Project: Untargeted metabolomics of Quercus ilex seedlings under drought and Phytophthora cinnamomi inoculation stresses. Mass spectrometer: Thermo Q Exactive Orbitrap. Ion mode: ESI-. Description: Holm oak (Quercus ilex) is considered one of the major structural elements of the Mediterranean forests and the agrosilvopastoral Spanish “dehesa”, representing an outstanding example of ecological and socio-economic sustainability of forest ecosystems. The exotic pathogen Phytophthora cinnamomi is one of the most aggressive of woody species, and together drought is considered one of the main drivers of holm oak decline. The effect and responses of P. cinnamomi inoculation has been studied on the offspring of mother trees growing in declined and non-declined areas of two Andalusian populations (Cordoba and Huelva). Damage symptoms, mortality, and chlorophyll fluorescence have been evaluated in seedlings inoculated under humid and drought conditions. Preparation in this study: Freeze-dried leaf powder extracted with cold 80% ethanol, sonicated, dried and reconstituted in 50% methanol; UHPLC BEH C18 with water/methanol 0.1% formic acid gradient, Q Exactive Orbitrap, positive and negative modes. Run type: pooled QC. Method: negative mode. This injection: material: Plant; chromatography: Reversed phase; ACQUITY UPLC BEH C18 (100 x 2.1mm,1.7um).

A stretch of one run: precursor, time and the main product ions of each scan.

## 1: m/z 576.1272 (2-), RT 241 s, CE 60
109.0298|13.9
123.0455|25.5
125.0245|100.0
133.0300|9.7
137.0245|13.3
151.0402|36.5
161.0246|27.2
164.0121|8.1
175.0407|13.1
177.0193|10.9
243.0289|13.2
287.0562|10.3
289.0719|22.9
407.0786|12.1

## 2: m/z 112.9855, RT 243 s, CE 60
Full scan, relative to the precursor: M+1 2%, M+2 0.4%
68.9958|100.0
112.9858|2.4

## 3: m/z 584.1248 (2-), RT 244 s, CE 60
109.0295|16.4
121.0298|11.1
123.0451|20.5
125.0245|100.0
133.0297|11.8
151.0401|20.0
161.0245|24.3
167.0355|16.9
175.0406|10.9
177.0191|22.1
217.0512|9.3
243.0305|13.4
289.0725|22.3
407.0783|11.8

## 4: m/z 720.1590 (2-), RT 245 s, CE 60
109.0296|12.5
123.0456|15.9
125.0246|100.0
133.0295|12.7
137.0248|13.0
151.0402|19.3
161.0248|33.3
175.0401|16.9
177.0194|10.3
243.0302|18.1
245.0824|7.3
287.0573|13.8
289.0722|28.6
407.0777|12.7

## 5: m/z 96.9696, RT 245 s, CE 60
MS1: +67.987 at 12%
78.9591|100.0
96.9697|8.5

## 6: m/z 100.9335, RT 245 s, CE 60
51.9975|1.8
59.0139|5.2
73.0295|7.9
83.9310|17.1
100.9337|100.0

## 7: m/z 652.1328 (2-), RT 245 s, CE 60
91.4603|18.3
109.0297|23.6
123.0452|27.0
125.0244|100.0
151.0404|31.5
161.0247|28.2
164.0118|12.7
169.0144|14.6
175.0406|11.0
243.0312|12.8
245.0828|11.5
269.0463|14.4
287.0571|14.6
289.0721|34.5

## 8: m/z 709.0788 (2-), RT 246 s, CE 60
123.0091|20.1
124.0165|17.5
125.0245|77.0
161.0251|11.3
169.0143|59.9
170.0179|9.0
229.0151|13.9
275.0203|19.7
298.9835|12.0
299.9911|16.8
300.9989|100.0
302.0027|20.1
465.0711|9.6
633.0746|21.9

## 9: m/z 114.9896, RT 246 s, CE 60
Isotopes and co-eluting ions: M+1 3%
68.9959|100.0
69.9991|2.4
97.9315|11.4
114.9901|2.3

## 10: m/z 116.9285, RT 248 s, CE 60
73.0296|3.9
99.9259|89.6
116.9287|100.0

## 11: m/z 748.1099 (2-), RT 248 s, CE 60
123.0454|8.9
125.0246|13.4
137.0245|9.0
145.0296|9.2
185.0244|7.5
201.0189|8.9
203.0355|7.8
229.0141|10.6
231.0304|11.1
249.0413|33.8
275.0208|23.0
289.0720|14.1
300.9991|100.0
302.0045|17.7

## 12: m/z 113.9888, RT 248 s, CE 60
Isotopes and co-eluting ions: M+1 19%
68.9959|100.0
69.9992|89.9
113.9891|4.0
